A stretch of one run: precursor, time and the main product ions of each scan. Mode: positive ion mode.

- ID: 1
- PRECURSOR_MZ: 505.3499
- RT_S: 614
505.3462/1.000
393.2242/0.331
399.2397/0.244
281.0927/0.217
503.2815/0.205
457.2704/0.200
458.2809/0.172
254.2817/0.141
239.1472/0.136
189.0565/0.134
201.1470/0.134
503.5410/0.134
156.0917/0.124
253.1900/0.124
437.2507/0.124
177.1210/0.122
97.0664/0.120
477.2309/0.118
161.1513/0.116
239.1687/0.116
458.3107/0.116
411.2865/0.114
394.2270/0.112
95.0848/0.109
113.0681/0.109
331.3535/0.109
503.4303/0.109
265.1579/0.107
403.3192/0.107
307.2605/0.101
167.0307/0.099
171.1301/0.099
445.3728/0.099
395.2678/0.097
396.2406/0.097
227.2008/0.095

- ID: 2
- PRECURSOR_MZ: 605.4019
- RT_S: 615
605.4007/1.000
225.0764/0.328
495.2677/0.303
551.3275/0.258
322.1742/0.160
439.1969/0.152
493.2781/0.152
602.4491/0.148
308.1500/0.147
335.2686/0.142
233.1541/0.138
450.3245/0.128
603.4175/0.123
433.2709/0.112
545.3796/0.104
552.3273/0.099
153.0890/0.088
227.0909/0.086
434.2860/0.082
493.3922/0.078
251.1479/0.075
410.2917/0.069
234.1234/0.068
347.2218/0.068
363.2690/0.067
587.5806/0.067
174.0944/0.065
276.1534/0.065
177.1330/0.064
389.2588/0.064
227.1261/0.063
324.1886/0.063
235.1587/0.062
130.1043/0.061
233.1288/0.061
295.1862/0.061

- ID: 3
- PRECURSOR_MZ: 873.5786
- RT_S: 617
873.5785/1.000
813.5626/0.288
814.5760/0.260
869.6845/0.208
390.1981/0.203
284.0032/0.184
815.5964/0.184
796.5473/0.173
870.5853/0.160
323.3408/0.141
395.1693/0.134
576.4929/0.134
533.3181/0.132
258.1685/0.126
291.1563/0.126
871.5743/0.126
791.5752/0.125
206.1397/0.119
282.0001/0.119
405.2339/0.115
87.0466/0.113
256.1785/0.110
288.1926/0.110
690.3755/0.110
815.5476/0.110
488.1097/0.108
812.5035/0.106
313.1952/0.104
792.6082/0.104
407.2332/0.102
809.3561/0.102
90.9744/0.100
250.9966/0.100
299.8664/0.100
150.1249/0.097
233.9926/0.097

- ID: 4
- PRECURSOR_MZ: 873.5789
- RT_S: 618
873.5739/1.000
813.5524/0.162
184.0707/0.109
870.5866/0.103
229.1405/0.086
345.1171/0.085
104.1049/0.084
203.1254/0.081
247.1160/0.081
870.7094/0.079
871.5715/0.079
513.2427/0.078
217.1598/0.076
791.5789/0.076
165.1682/0.074
363.1744/0.074
620.4116/0.074
453.2056/0.071
603.2373/0.071
871.6370/0.071
281.9866/0.069
288.2059/0.069
348.2558/0.069
505.2580/0.069
527.3256/0.069
632.5666/0.069
305.9761/0.067
260.1677/0.066
290.1869/0.066
373.1838/0.066
461.3116/0.065
537.1394/0.065
227.2158/0.064
263.0871/0.064
263.1226/0.064
269.0043/0.064

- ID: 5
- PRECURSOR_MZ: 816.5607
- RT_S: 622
816.5640/1.000
264.2685/0.736
616.6014/0.500
634.6124/0.331
796.6620/0.276
302.1708/0.270
604.5974/0.268
617.6003/0.243
252.2733/0.234
265.2692/0.234
266.2825/0.222
363.1843/0.211
814.5590/0.211
797.6708/0.203
304.1906/0.188
99.0803/0.181
563.3750/0.169
253.2736/0.154
89.0639/0.152
335.1422/0.152
447.2781/0.152
370.3671/0.148
488.3909/0.148
110.1095/0.143
251.0880/0.143
96.1286/0.141
121.0986/0.141
184.0724/0.139
549.4643/0.139
813.5555/0.139
203.1425/0.135
617.7361/0.135
215.1463/0.133
333.1872/0.131
618.6172/0.131
757.5341/0.131

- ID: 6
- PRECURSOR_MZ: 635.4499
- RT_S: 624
635.4481/1.000
633.4346/0.951
264.2672/0.315
409.1896/0.310
521.3096/0.281
632.4442/0.195
523.3242/0.156
522.3116/0.135
252.2622/0.099
410.2038/0.093
506.3112/0.091
590.5811/0.090
265.2745/0.082
503.2933/0.080
521.4307/0.080
122.0946/0.073
169.0845/0.069
381.1800/0.068
589.6057/0.066
366.2667/0.065
282.3004/0.064
495.3341/0.064
524.3205/0.064
588.6118/0.064
169.0561/0.063
294.2748/0.063
411.3390/0.063
633.5897/0.063
325.1590/0.062
411.1992/0.062
210.2295/0.061
505.3134/0.061
311.3052/0.060
363.1795/0.060
432.3762/0.060
146.1065/0.059

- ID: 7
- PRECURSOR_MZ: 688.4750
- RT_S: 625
688.4750/1.000
686.4614/0.787
685.4332/0.251
626.4377/0.176
628.4532/0.172
520.3776/0.119
632.4608/0.107
684.5036/0.102
550.4890/0.093
519.3663/0.091
549.4908/0.087
520.3112/0.087
627.4308/0.080
574.3360/0.071
290.1393/0.070
306.1278/0.067
264.1622/0.066
309.1392/0.062
95.0870/0.060
517.3359/0.060
262.9935/0.058
618.5445/0.058
359.1971/0.057
514.3075/0.056
241.0785/0.054
604.4924/0.054
278.1420/0.051
396.2880/0.051
629.4558/0.050
521.3744/0.048
645.3593/0.048
257.1496/0.047
307.1245/0.047
358.1780/0.046
626.8299/0.046
228.0904/0.045

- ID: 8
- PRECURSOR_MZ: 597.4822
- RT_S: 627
264.1238/1.000
595.4567/0.970
262.1083/0.424
488.2962/0.279
190.1211/0.277
312.3255/0.243
282.1350/0.227
192.1365/0.208
218.1129/0.205
236.1291/0.205
595.3897/0.164
310.3040/0.150
265.1253/0.142
320.2242/0.141
183.1343/0.133
376.1711/0.133
189.0882/0.130
209.1211/0.125
177.1157/0.114
595.2958/0.114
525.1960/0.113
252.1631/0.108
340.3515/0.108
163.1079/0.106
221.0567/0.106
223.0729/0.105
178.8740/0.103
97.0311/0.102
206.0825/0.102
227.1263/0.102
319.2221/0.102
338.2351/0.102
508.5609/0.102
161.0807/0.100
295.1314/0.100
342.2758/0.100

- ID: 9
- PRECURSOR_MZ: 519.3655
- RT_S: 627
519.3659/1.000
407.2413/0.435
517.3845/0.216
307.1096/0.206
363.1716/0.162
251.0473/0.152
408.2417/0.136
364.1751/0.102
308.1169/0.096
235.1706/0.079
295.1234/0.073
252.0500/0.072
121.0810/0.064
463.3075/0.054
181.1168/0.053
91.8848/0.053
419.2299/0.052
516.8335/0.049
163.0697/0.049
165.1604/0.049
151.0737/0.047
183.0024/0.047
290.2037/0.047
253.1769/0.046
348.1295/0.046
409.2436/0.046
237.1487/0.045
301.8798/0.045
314.1032/0.045
207.0309/0.045
209.1213/0.045
263.1290/0.044
333.1760/0.044
95.0828/0.043
328.3029/0.043
448.2804/0.042

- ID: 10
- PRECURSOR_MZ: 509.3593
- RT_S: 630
509.3593/1.000
397.2363/0.264
283.2628/0.101
123.1150/0.084
388.8247/0.076
256.2637/0.073
104.0785/0.071
429.0304/0.071
102.0925/0.068
349.0834/0.067
507.3690/0.067
113.0639/0.064
95.0732/0.062
392.1439/0.062
181.0794/0.061
396.7987/0.061
229.1134/0.060
381.3391/0.060
416.8158/0.060
506.3263/0.060
255.2501/0.059
133.0868/0.058
177.1077/0.058
213.8448/0.058
221.1501/0.058
233.1205/0.057
147.0740/0.054
214.7876/0.054
263.1806/0.054
301.2102/0.053
310.3099/0.053
351.3676/0.053
463.2220/0.053
463.3846/0.052
507.3299/0.052
88.0779/0.051

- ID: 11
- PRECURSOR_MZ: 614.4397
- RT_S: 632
614.4376/1.000
502.3183/0.251
281.1006/0.250
390.1917/0.181
277.1461/0.158
558.4357/0.136
611.6247/0.128
198.1865/0.122
123.1172/0.116
216.0890/0.111
504.3424/0.111
221.0829/0.108
263.1647/0.108
612.3777/0.106
559.5156/0.105
290.2715/0.103
301.2482/0.102
611.3528/0.102
212.1535/0.100
241.0693/0.100
246.1451/0.100
383.2826/0.100
503.3165/0.100
558.3952/0.097
611.8755/0.097
117.0941/0.095
253.1015/0.095
193.0874/0.094
268.0857/0.094
142.0835/0.092
175.0740/0.091
240.0580/0.091
282.3239/0.091
199.9478/0.089
313.2724/0.089
332.2443/0.088

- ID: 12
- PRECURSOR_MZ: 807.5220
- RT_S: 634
807.5217/1.000
805.5091/0.396
184.0747/0.193
804.5340/0.182
311.1068/0.174
748.5020/0.108
749.5058/0.102
346.1632/0.099
221.1148/0.095
805.4137/0.095
606.4055/0.093
266.1852/0.091
419.2222/0.088
157.1790/0.087
421.2630/0.087
687.3652/0.086
692.4141/0.082
101.0589/0.081
318.1893/0.079
575.4053/0.079
678.4253/0.079
137.0791/0.078
743.5557/0.078
746.5089/0.078
663.4421/0.077
190.0857/0.076
388.2477/0.076
450.2864/0.076
667.6164/0.076
694.4158/0.076
155.0505/0.074
291.2106/0.074
344.1431/0.074
538.2921/0.074
247.1005/0.073
249.1090/0.073

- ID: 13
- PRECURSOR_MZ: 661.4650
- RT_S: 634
661.4694/1.000
264.2684/0.385
552.3495/0.357
405.2237/0.345
659.3463/0.305
489.3552/0.287
551.3312/0.257
490.3617/0.245
109.1031/0.241
90.9782/0.215
396.2355/0.197
437.1887/0.165
534.3514/0.165
659.4032/0.165
523.4729/0.163
97.0997/0.145
136.0663/0.143
195.9431/0.141
321.1962/0.141
310.3101/0.135
187.1156/0.133
349.2472/0.133
495.2567/0.133
284.2914/0.130
468.3878/0.130
653.4853/0.130
175.1372/0.129
220.9936/0.129
447.4100/0.129
591.4943/0.129
127.1464/0.122
292.1476/0.120
353.2371/0.120
468.3189/0.118
607.3915/0.118
177.0894/0.116

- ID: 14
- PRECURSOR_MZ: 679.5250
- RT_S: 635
391.2607/1.000
521.3972/0.564
677.4150/0.250
465.3398/0.229
679.5257/0.223
483.3419/0.212
568.3981/0.200
279.1364/0.188
607.3837/0.184
392.2648/0.175
522.3950/0.158
409.2693/0.150
232.1294/0.149
242.2831/0.149
437.3303/0.133
551.3167/0.132
595.4797/0.132
621.4161/0.129
363.2679/0.124
251.1398/0.119
209.0957/0.112
345.1878/0.110
372.2105/0.110
493.3281/0.110
215.1435/0.107
308.2093/0.104
252.2802/0.102
210.1029/0.101
568.3179/0.101
675.9515/0.099
664.4463/0.098
124.1119/0.096
215.1639/0.096
313.2023/0.096
578.5186/0.096
205.1335/0.095

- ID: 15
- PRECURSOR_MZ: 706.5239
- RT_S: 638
184.0729/1.000
706.5200/0.688
704.9623/0.449
594.4003/0.392
703.5181/0.319
702.5104/0.292
646.4792/0.262
185.0772/0.230
186.1242/0.196
595.4100/0.191
645.3779/0.185
704.5032/0.185
563.4971/0.178
135.1221/0.175
251.1423/0.173
438.2884/0.169
118.9729/0.153
260.1631/0.153
262.1560/0.153
270.8985/0.153
607.4039/0.153
444.3496/0.150
375.3151/0.148
182.0731/0.146
313.2652/0.146
247.2096/0.144
133.0959/0.141
289.1211/0.139
689.4873/0.139
239.0641/0.137
387.2309/0.137
564.5229/0.137
125.0017/0.134
149.9933/0.134
370.1482/0.134
411.2501/0.134

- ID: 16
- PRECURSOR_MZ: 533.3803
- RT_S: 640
282.2790/1.000
281.2953/0.214
378.3017/0.160
266.1721/0.151
421.2618/0.126
299.3012/0.110
267.1752/0.104
307.2710/0.100
531.3843/0.099
153.0889/0.094
220.1706/0.094
265.2454/0.094
252.2717/0.093
90.0949/0.090
378.3600/0.089
95.0829/0.088
380.3245/0.088
463.8170/0.088
268.2941/0.086
197.1525/0.085
422.2646/0.085
479.2655/0.081
187.1427/0.076
248.1640/0.076
320.2740/0.076
307.0985/0.075
378.1512/0.075
531.3320/0.074
277.1772/0.072
309.1383/0.072
404.1582/0.072
135.1149/0.071
205.1789/0.071
321.2317/0.071
417.3884/0.069
265.9581/0.068

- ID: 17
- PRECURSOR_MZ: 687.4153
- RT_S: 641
687.4137/1.000
617.5116/0.303
685.4384/0.259
412.2628/0.135
228.0886/0.128
120.9674/0.125
684.4531/0.119
576.3439/0.111
618.5204/0.109
133.0902/0.103
211.0720/0.098
358.1369/0.096
578.2552/0.093
636.0562/0.093
242.0982/0.090
376.2364/0.089
459.2817/0.087
125.1259/0.086
300.2830/0.084
582.7141/0.084
411.2423/0.083
436.2455/0.083
648.5146/0.083
79.0535/0.082
240.2337/0.082
293.9203/0.082
266.1397/0.079
619.5294/0.079
124.1140/0.077
178.0721/0.077
288.1149/0.077
311.2878/0.077
670.4132/0.077
85.0303/0.076
239.2365/0.076
381.2151/0.076

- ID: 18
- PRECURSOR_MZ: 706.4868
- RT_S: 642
184.0732/1.000
706.4900/0.503
646.4636/0.278
647.4645/0.220
594.3960/0.214
563.4984/0.179
671.3872/0.140
648.4702/0.131
704.4142/0.118
438.2870/0.115
482.2649/0.113
228.0896/0.105
702.4918/0.097
433.2737/0.093
186.0863/0.092
703.5856/0.092
215.1491/0.089
356.2359/0.089
185.0789/0.086
354.2352/0.083
594.3621/0.082
271.1048/0.080
452.8038/0.080
278.1841/0.079
673.4636/0.078
306.1412/0.077
703.4869/0.077
446.3551/0.075
307.2083/0.074
466.3506/0.074
606.4786/0.074
245.1232/0.073
295.1519/0.073
326.1527/0.073
298.1717/0.071
235.1311/0.070

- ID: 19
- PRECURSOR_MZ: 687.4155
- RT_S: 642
687.4139/1.000
685.4346/0.409
617.5090/0.402
618.5167/0.293
549.4886/0.269
684.4561/0.248
550.4839/0.239
400.2335/0.208
228.0864/0.181
411.2531/0.178
679.4661/0.176
203.1254/0.158
139.1113/0.156
117.0704/0.153
666.5225/0.149
210.0797/0.147
412.2547/0.144
629.4770/0.142
269.1935/0.140
262.1465/0.138
200.0889/0.135
363.1728/0.135
464.2281/0.135
312.2178/0.133
347.1920/0.131
525.0731/0.131
247.2598/0.129
388.3115/0.129
443.2234/0.124
602.4532/0.124
647.8667/0.124
115.0702/0.122
117.0919/0.122
347.2765/0.122
383.2197/0.120
576.3542/0.120

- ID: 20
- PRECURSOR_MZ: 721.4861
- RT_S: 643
721.4844/1.000
719.4708/0.535
184.0740/0.320
267.0862/0.291
285.0948/0.187
264.2639/0.178
577.5203/0.161
265.2728/0.122
661.4595/0.113
247.0628/0.108
185.0762/0.107
283.0764/0.105
578.5245/0.100
609.3599/0.099
542.4920/0.097
221.0836/0.094
248.0543/0.093
609.3674/0.087
703.4348/0.084
123.1181/0.082
369.2209/0.081
283.2832/0.079
659.4566/0.079
703.3813/0.079
288.2835/0.077
519.4909/0.075
135.1472/0.072
445.2763/0.072
145.0824/0.071
227.1049/0.070
468.3745/0.070
210.1431/0.069
719.5644/0.069
258.2314/0.068
437.3006/0.068
549.3563/0.068

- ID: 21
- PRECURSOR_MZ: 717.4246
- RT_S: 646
702.3987/1.000
577.5193/0.859
669.4042/0.811
264.2684/0.804
717.4217/0.535
497.2793/0.513
575.5018/0.481
703.4025/0.480
184.0724/0.455
670.4083/0.386
671.4103/0.347
267.0847/0.346
576.5024/0.312
221.0816/0.300
252.2707/0.237
520.5074/0.225
518.4918/0.223
265.2701/0.220
659.4460/0.205
341.1584/0.203
228.1465/0.195
536.4955/0.195
249.0760/0.183
285.0968/0.183
647.4216/0.181
519.5002/0.180
506.5003/0.178
268.0898/0.171
402.2870/0.171
239.0848/0.159
592.3538/0.156
661.4624/0.156
238.0910/0.149
698.5533/0.148
514.2413/0.144
121.1052/0.141

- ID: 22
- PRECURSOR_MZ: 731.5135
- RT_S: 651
184.0733/1.000
731.5226/0.653
177.1201/0.459
158.1279/0.396
729.5152/0.356
369.2309/0.324
728.5034/0.293
206.1395/0.284
157.1254/0.257
729.5867/0.257
591.5237/0.243
617.5109/0.225
237.0715/0.209
258.1643/0.194
215.1618/0.178
230.1496/0.173
590.5176/0.169
272.1695/0.162
356.1758/0.155
284.2342/0.149
308.2927/0.149
207.1397/0.144
353.0725/0.144
176.1324/0.142
687.4484/0.142
349.2673/0.140
81.0686/0.137
264.1798/0.137
480.3379/0.137
564.5703/0.137
234.1719/0.135
243.0486/0.133
583.3715/0.133
260.1651/0.131
261.1593/0.131
724.3301/0.131

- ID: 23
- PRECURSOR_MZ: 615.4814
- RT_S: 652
177.0893/1.000
178.0906/0.527
337.2317/0.413
193.1209/0.382
241.0693/0.284
469.3566/0.273
309.2043/0.259
179.0715/0.152
177.1289/0.131
325.2630/0.107
213.0752/0.105
612.6477/0.104
87.0443/0.102
409.4061/0.102
612.8986/0.101
157.1191/0.098
224.0656/0.098
197.0801/0.095
226.0726/0.094
242.0827/0.094
195.0619/0.088
141.0508/0.087
354.1266/0.087
377.2896/0.087
415.3197/0.087
176.8354/0.085
490.4927/0.084
337.2852/0.082
354.2501/0.082
123.0410/0.081
310.2100/0.081
101.1088/0.080
116.0681/0.080
235.1646/0.080
283.2531/0.080
543.3723/0.080

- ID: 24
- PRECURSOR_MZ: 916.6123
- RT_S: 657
916.6118/1.000
914.5922/0.208
332.1912/0.145
913.6345/0.138
131.0357/0.124
858.6031/0.091
490.3124/0.088
912.6466/0.082
314.2267/0.080
130.9672/0.071
443.2083/0.071
911.6235/0.070
564.4619/0.067
312.1195/0.066
363.1993/0.066
363.1349/0.064
856.5614/0.064
305.1700/0.063
824.7827/0.063
420.2052/0.062
157.1217/0.061
378.2672/0.061
857.5568/0.060
748.4908/0.059
248.1280/0.057
358.1632/0.057
477.3373/0.057
342.2208/0.056
830.2895/0.056
856.6086/0.056
103.0368/0.055
366.0918/0.055
589.4852/0.055
260.1742/0.054
446.8046/0.054
210.8468/0.053

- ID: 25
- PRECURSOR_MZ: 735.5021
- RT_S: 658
735.5009/1.000
733.4834/0.430
239.0922/0.398
184.0730/0.393
221.0802/0.181
237.0747/0.140
731.5248/0.133
673.4633/0.113
257.1036/0.108
732.5267/0.097
623.3754/0.088
255.0882/0.084
621.3642/0.078
675.4807/0.070
674.4638/0.065
238.0835/0.059
293.1740/0.059
563.3547/0.059
240.0963/0.058
561.3338/0.055
733.4208/0.054
193.0876/0.048
622.4023/0.048
219.0635/0.046
624.3896/0.044
211.0922/0.042
689.4359/0.039
185.0762/0.038
449.2119/0.037
592.5251/0.037
195.0990/0.036
623.2821/0.036
299.1271/0.036
622.3589/0.036
677.4949/0.035
623.2275/0.034

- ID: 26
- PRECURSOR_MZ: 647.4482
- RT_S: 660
647.4490/1.000
190.1225/0.428
264.2693/0.287
434.2901/0.247
322.1639/0.246
535.3223/0.246
286.1437/0.212
265.2727/0.183
305.1579/0.178
211.0597/0.173
406.2253/0.157
245.1207/0.148
423.2000/0.147
323.1660/0.137
229.0717/0.132
304.1558/0.129
587.4258/0.122
407.2214/0.113
332.1486/0.112
387.1649/0.107
475.3071/0.107
193.0517/0.104
252.2696/0.102
462.2791/0.100
593.3471/0.099
282.2745/0.097
519.3544/0.097
632.6440/0.096
490.3548/0.092
287.1499/0.091
335.2151/0.091
424.2228/0.084
253.1365/0.080
378.2274/0.080
379.2237/0.079
221.1149/0.077

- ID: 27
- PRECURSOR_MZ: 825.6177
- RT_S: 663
334.1664/1.000
352.1774/0.399
822.5364/0.270
335.1691/0.213
306.1679/0.210
332.1486/0.202
283.1184/0.177
464.2975/0.175
770.5438/0.171
821.5334/0.170
295.1165/0.167
350.1570/0.165
823.5637/0.121
477.3216/0.120
354.1824/0.119
353.1790/0.112
260.1631/0.105
630.6231/0.099
336.1672/0.094
313.1308/0.091
277.1142/0.088
265.1154/0.087
781.7877/0.084
499.2571/0.080
351.1589/0.079
266.1525/0.076
200.1221/0.074
289.1786/0.074
389.2481/0.074
445.2846/0.070
471.2871/0.070
488.9969/0.069
232.0928/0.068
577.4349/0.068
184.0958/0.067
333.1521/0.067

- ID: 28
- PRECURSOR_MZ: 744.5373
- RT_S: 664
744.5352/1.000
605.5508/0.106
632.4008/0.095
606.5549/0.090
632.4311/0.090
164.0080/0.089
269.1001/0.086
308.1464/0.076
258.1613/0.075
633.4155/0.070
742.5212/0.069
119.0901/0.062
603.5266/0.062
233.0873/0.061
111.1172/0.059
184.0686/0.058
632.4105/0.056
371.2024/0.054
629.4810/0.053
225.0577/0.052
688.5073/0.052
120.9677/0.051
123.0556/0.051
401.2463/0.051
433.0918/0.051
102.9581/0.049
293.0963/0.049
308.3015/0.048
465.0167/0.048
615.5010/0.048
688.8983/0.048
185.0733/0.048
234.0778/0.048
618.5194/0.048
538.5366/0.047
601.5251/0.047

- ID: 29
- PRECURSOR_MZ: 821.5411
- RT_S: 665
334.1661/1.000
283.1163/0.552
821.5347/0.456
352.1754/0.446
332.1481/0.420
315.2131/0.225
389.2125/0.221
350.1604/0.218
464.3057/0.202
284.1221/0.182
477.3235/0.168
364.1699/0.163
819.5308/0.160
306.1744/0.154
316.1481/0.151
333.1456/0.144
819.5992/0.139
317.0981/0.122
282.3006/0.120
351.1572/0.120
391.2000/0.120
462.3391/0.118
181.1250/0.115
353.1855/0.115
487.3655/0.113
237.1122/0.112
242.2282/0.112
287.1946/0.110
408.2207/0.108
175.0557/0.106
226.9572/0.106
203.9337/0.105
387.1936/0.105
370.1729/0.103
368.1701/0.099
391.2401/0.099

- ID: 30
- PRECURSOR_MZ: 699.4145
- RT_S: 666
699.4144/1.000
184.0718/0.106
645.3665/0.079
622.3809/0.075
120.9653/0.067
589.3068/0.065
187.0712/0.063
561.0199/0.057
518.4923/0.056
213.1015/0.052
264.2662/0.052
679.4260/0.051
644.7543/0.048
200.1167/0.047
245.1826/0.046
289.1113/0.046
566.2962/0.046
662.5620/0.044
137.1094/0.043
696.4353/0.043
78.9776/0.043
234.1752/0.043
695.5854/0.043
133.0938/0.042
384.2448/0.042
577.5198/0.042
623.3865/0.042
109.1002/0.041
295.1487/0.041
628.3047/0.041
697.5972/0.041
119.0859/0.040
656.4973/0.040
693.3981/0.040
177.8839/0.040
661.4316/0.040

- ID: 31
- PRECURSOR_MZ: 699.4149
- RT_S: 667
699.4150/1.000
184.0744/0.159
264.2697/0.042
311.2981/0.041
271.2687/0.040
116.9888/0.039
697.4528/0.038
622.3854/0.036
167.1927/0.036
365.1912/0.034
229.1498/0.033
177.1106/0.032
239.9936/0.031
312.3165/0.031
173.1555/0.030
157.1218/0.030
265.1582/0.030
447.4018/0.029
184.1015/0.029
234.1782/0.029
451.3798/0.029
599.4936/0.028
646.3572/0.028
684.2786/0.028
341.1921/0.028
371.2447/0.028
589.3747/0.028
677.4578/0.028
480.5331/0.027
521.2997/0.027
312.2287/0.027
625.3734/0.027
173.1202/0.025
310.1807/0.025
605.7842/0.025
653.4348/0.025

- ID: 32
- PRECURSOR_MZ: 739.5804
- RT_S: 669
308.1510/1.000
309.1520/0.403
306.1329/0.379
630.3994/0.223
290.1369/0.205
736.4971/0.191
599.5002/0.177
120.9654/0.169
260.1241/0.161
251.0963/0.155
278.1482/0.125
234.1504/0.122
239.0909/0.121
438.2908/0.113
164.0072/0.106
420.2728/0.106
257.0977/0.105
684.4838/0.105
632.4233/0.102
736.4565/0.102
381.2296/0.101
737.5253/0.100
262.1470/0.096
288.1198/0.096
600.5084/0.095
695.4608/0.094
141.0573/0.091
269.1026/0.090
308.1900/0.086
399.2425/0.086
288.1716/0.085
737.6742/0.085
737.5721/0.084
240.1201/0.083
624.4050/0.083
207.1744/0.082

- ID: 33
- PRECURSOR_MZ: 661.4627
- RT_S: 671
661.4622/1.000
477.3163/0.363
658.4996/0.147
153.0943/0.130
659.5071/0.101
297.2057/0.099
549.3345/0.098
601.4531/0.096
604.4569/0.091
550.3425/0.090
551.3329/0.087
215.1779/0.086
213.1096/0.085
158.1346/0.084
295.1893/0.084
223.0576/0.083
177.1366/0.080
271.1697/0.080
128.9118/0.078
477.4143/0.078
264.2584/0.077
213.2083/0.076
279.2422/0.076
478.3816/0.076
588.5143/0.076
234.1654/0.075
658.5878/0.075
103.0366/0.073
151.1077/0.073
391.2031/0.073
418.0782/0.073
425.3198/0.073
347.2543/0.072
491.3375/0.071
175.0132/0.069
205.0846/0.069

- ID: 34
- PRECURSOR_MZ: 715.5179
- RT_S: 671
715.5221/1.000
660.3499/0.782
577.5178/0.557
497.2722/0.493
605.2988/0.468
575.4988/0.454
649.4525/0.447
603.3923/0.436
631.4710/0.418
498.2809/0.396
713.6049/0.396
363.1661/0.354
455.2017/0.314
661.3568/0.300
576.4993/0.289
670.4170/0.275
338.1833/0.271
639.3820/0.271
527.2409/0.264
184.0729/0.257
589.4781/0.257
662.3672/0.257
578.5148/0.254
713.4392/0.250
133.0797/0.246
120.9667/0.236
647.5569/0.236
221.8598/0.232
231.0760/0.232
256.3116/0.225
462.2335/0.225
151.1077/0.218
354.2270/0.218
590.4835/0.218
265.2465/0.211
393.2462/0.207

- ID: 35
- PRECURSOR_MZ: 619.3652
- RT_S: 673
540.0038/1.000
619.3624/0.906
477.9895/0.604
475.9904/0.398
558.0159/0.348
262.2530/0.319
413.9782/0.295
617.5563/0.280
415.9688/0.277
125.9913/0.271
575.3572/0.269
331.9602/0.251
455.9828/0.248
247.9322/0.245
616.5721/0.236
573.3666/0.233
494.0026/0.230
358.1556/0.224
474.4947/0.224
89.0582/0.218
264.2662/0.212
291.2375/0.209
332.2588/0.209
186.9648/0.207
351.9614/0.195
353.9508/0.195
357.3171/0.189
373.9602/0.189
478.9894/0.189
233.1145/0.186
269.9441/0.183
530.0679/0.180
396.9453/0.177
558.0872/0.174
79.0517/0.171
321.0000/0.171

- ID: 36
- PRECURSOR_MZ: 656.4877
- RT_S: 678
656.4866/1.000
477.3172/0.330
225.0761/0.237
432.2367/0.214
544.3601/0.205
546.3671/0.204
545.3629/0.115
339.2914/0.110
654.5491/0.106
549.3387/0.104
268.2060/0.099
270.2118/0.099
356.2244/0.090
448.2887/0.088
221.0909/0.087
181.1221/0.085
288.2260/0.083
297.2115/0.083
124.0763/0.081
340.2192/0.081
414.2305/0.081
156.1712/0.079
120.0617/0.078
219.1150/0.077
233.1842/0.077
313.2898/0.077
341.1585/0.077
383.2629/0.077
227.1258/0.076
297.1563/0.076
309.1986/0.076
193.0818/0.074
596.3920/0.074
225.1290/0.073
408.3166/0.073
490.5101/0.073

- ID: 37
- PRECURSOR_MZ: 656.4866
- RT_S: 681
656.4860/1.000
225.0743/0.256
546.3782/0.212
544.3614/0.210
264.1228/0.199
545.3624/0.138
236.1283/0.096
317.2113/0.096
432.2329/0.095
179.0693/0.083
477.3186/0.082
265.1245/0.081
282.1279/0.079
380.3113/0.078
590.5029/0.061
434.1596/0.060
320.1157/0.060
305.1735/0.056
547.3759/0.056
295.1519/0.050
297.2061/0.050
428.9441/0.049
458.6897/0.047
162.1294/0.046
167.0667/0.046
223.1649/0.046
548.3902/0.046
234.1568/0.045
120.9565/0.045
190.1231/0.045
434.2505/0.045
135.0455/0.044
153.0520/0.044
348.1817/0.044
543.1778/0.044
175.1530/0.043

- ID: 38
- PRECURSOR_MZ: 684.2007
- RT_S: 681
359.0275/1.000
430.0883/0.716
615.4974/0.624
429.0894/0.592
225.0453/0.471
239.0965/0.460
356.0783/0.407
300.0607/0.388
355.0686/0.388
616.4926/0.341
167.0544/0.286
285.0127/0.258
240.0935/0.249
295.0981/0.222
149.0424/0.216
357.0670/0.214
361.0285/0.196
617.5061/0.196
221.0847/0.185
166.1020/0.167
615.6331/0.167
169.0458/0.161
360.0306/0.156
223.0900/0.154
431.0907/0.154
545.4596/0.152
299.0623/0.150
400.9845/0.150
619.5209/0.148
432.0895/0.145
120.8909/0.141
365.3809/0.141
420.0283/0.141
116.0917/0.139
419.9915/0.139
355.9583/0.137

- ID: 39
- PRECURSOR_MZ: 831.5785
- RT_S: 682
831.5807/1.000
828.5541/0.917
829.5940/0.839
355.0693/0.627
356.0727/0.500
295.1126/0.452
774.5506/0.414
404.2261/0.363
281.0520/0.349
403.2184/0.329
718.4642/0.305
429.0876/0.298
335.1639/0.257
418.9982/0.253
124.0875/0.247
178.1225/0.233
829.1806/0.226
117.0898/0.223
299.0628/0.223
300.0605/0.223
477.9870/0.219
229.1436/0.212
272.1565/0.209
339.1497/0.209
658.4203/0.209
239.1016/0.205
821.7484/0.205
567.3748/0.202
580.4179/0.202
221.0852/0.199
238.1094/0.199
263.1517/0.199
334.1653/0.199
535.3581/0.195
773.5209/0.195
827.5652/0.192

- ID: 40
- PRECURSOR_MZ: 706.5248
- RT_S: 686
641.5132/1.000
184.0755/0.580
642.5170/0.415
706.5291/0.408
112.1233/0.233
703.4816/0.233
260.1627/0.226
475.3879/0.190
185.0757/0.185
615.2591/0.182
452.7917/0.177
702.6154/0.172
704.9937/0.164
247.1288/0.159
593.0532/0.156
258.1584/0.154
319.0554/0.154
656.3550/0.154
200.1212/0.149
383.3221/0.144
117.1007/0.141
305.2433/0.141
419.3325/0.141
685.3951/0.141
377.2555/0.138
438.2746/0.138
492.3310/0.138
641.6844/0.138
361.2363/0.136
334.1266/0.133
417.2428/0.133
612.4075/0.133
233.1725/0.131
304.8822/0.131
203.1059/0.128
494.3488/0.128

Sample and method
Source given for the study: Homo sapiens
Mass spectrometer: maXis
Preparation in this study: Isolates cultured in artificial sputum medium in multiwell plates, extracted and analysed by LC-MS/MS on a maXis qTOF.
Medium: artificial sputum medium
Material: culture
Project: CF Strains ASM Media
MassIVE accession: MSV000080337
